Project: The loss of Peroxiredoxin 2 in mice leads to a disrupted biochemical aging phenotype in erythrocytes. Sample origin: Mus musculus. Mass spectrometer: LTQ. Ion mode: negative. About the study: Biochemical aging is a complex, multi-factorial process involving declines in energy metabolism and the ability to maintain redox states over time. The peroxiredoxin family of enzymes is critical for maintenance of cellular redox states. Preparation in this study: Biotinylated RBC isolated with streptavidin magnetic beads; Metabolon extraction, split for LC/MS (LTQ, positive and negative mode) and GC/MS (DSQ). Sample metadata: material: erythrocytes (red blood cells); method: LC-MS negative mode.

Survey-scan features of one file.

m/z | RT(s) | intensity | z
250.8 | 41 | 4.4e4 | -
484.7 | 41 | 4.3e4 | 1
203.0 | 41 | 3.8e4 | -
137.0 | 41 | 3.7e4 | -
633.3 | 41 | 3.7e4 | -
312.3 | 41 | 3.1e4 | -
617.8 | 41 | 3.1e4 | -
533.6 | 41 | 3.0e4 | -
220.9 | 41 | 2.7e4 | -
356.7 | 41 | 2.7e4 | -
630.0 | 41 | 2.6e4 | -
411.9 | 41 | 2.5e4 | -
670.8 | 41 | 2.5e4 | -
618.7 | 41 | 2.5e4 | 1
127.1 | 41 | 2.5e4 | -
418.7 | 41 | 2.4e4 | -
591.6 | 41 | 2.4e4 | -
324.7 | 41 | 2.3e4 | -
476.6 | 41 | 2.3e4 | -
474.5 | 41 | 2.3e4 | -
524.6 | 41 | 2.3e4 | -
340.6 | 41 | 2.3e4 | -
420.7 | 41 | 2.3e4 | 1
458.6 | 41 | 2.3e4 | -
501.5 | 41 | 2.2e4 | -
444.7 | 41 | 2.2e4 | -
551.4 | 41 | 2.2e4 | -
638.6 | 41 | 2.2e4 | -
384.4 | 41 | 2.2e4 | -
623.3 | 41 | 2.1e4 | -
576.6 | 41 | 2.1e4 | -
240.8 | 41 | 2.1e4 | -
676.1 | 41 | 2.0e4 | -
427.7 | 41 | 2.0e4 | -
419.8 | 41 | 2.0e4 | -
430.5 | 41 | 2.0e4 | -
606.3 | 41 | 1.9e4 | -
392.7 | 41 | 1.9e4 | -
486.7 | 41 | 1.9e4 | -
479.7 | 41 | 1.9e4 | -
652.0 | 41 | 1.8e4 | -
659.7 | 41 | 1.8e4 | -
440.5 | 41 | 1.8e4 | -
613.1 | 41 | 1.8e4 | -
666.8 | 41 | 1.8e4 | -
439.7 | 41 | 1.7e4 | -
426.3 | 41 | 1.7e4 | -
677.3 | 41 | 1.7e4 | -
744.6 | 41 | 1.6e4 | -
562.8 | 41 | 1.6e4 | -
706.5 | 41 | 1.6e4 | -
545.5 | 41 | 1.6e4 | -
441.7 | 41 | 1.5e4 | -
541.6 | 41 | 1.5e4 | -
609.4 | 41 | 1.5e4 | -
147.1 | 41 | 1.5e4 | -
457.7 | 41 | 1.4e4 | -
446.5 | 41 | 1.4e4 | -
244.8 | 41 | 2.1e5 | -
305.1 | 41 | 1.7e5 | 1
228.8 | 41 | 1.7e5 | -
173.1 | 41 | 1.6e5 | 1
347.0 | 41 | 1.2e5 | 1
344.6 | 41 | 1.0e5 | -
328.6 | 41 | 9.0e4 | -
125.1 | 41 | 8.1e4 | 1
266.8 | 41 | 8.0e4 | -
466.5 | 41 | 6.6e4 | 1
350.7 | 41 | 6.4e4 | -
450.6 | 41 | 5.3e4 | -
382.6 | 41 | 4.9e4 | -
368.9 | 41 | 4.5e4 | -
468.6 | 41 | 4.4e4 | -
566.3 | 41 | 4.3e4 | 1
129.1 | 41 | 4.2e4 | -
124.1 | 41 | 4.0e4 | -
388.6 | 41 | 4.0e4 | -
362.1 | 41 | 3.9e4 | 1
428.4 | 41 | 3.7e4 | -
472.4 | 41 | 3.6e4 | -
404.6 | 41 | 3.4e4 | -
534.3 | 41 | 3.3e4 | -
449.8 | 41 | 3.2e4 | -
610.5 | 41 | 3.1e4 | -
624.4 | 41 | 3.1e4 | 1
530.3 | 41 | 3.1e4 | 1
334.8 | 41 | 3.1e4 | -
470.8 | 41 | 3.0e4 | -
385.0 | 41 | 3.0e4 | -
654.5 | 41 | 3.0e4 | 1
555.8 | 41 | 2.9e4 | -
649.1 | 41 | 2.7e4 | -
496.6 | 41 | 2.6e4 | -
634.2 | 41 | 2.6e4 | -
606.6 | 41 | 2.6e4 | 1
628.0 | 41 | 2.5e4 | 1
558.6 | 41 | 2.4e4 | -
477.6 | 41 | 2.4e4 | -
433.9 | 41 | 2.3e4 | -
616.7 | 41 | 2.3e4 | -
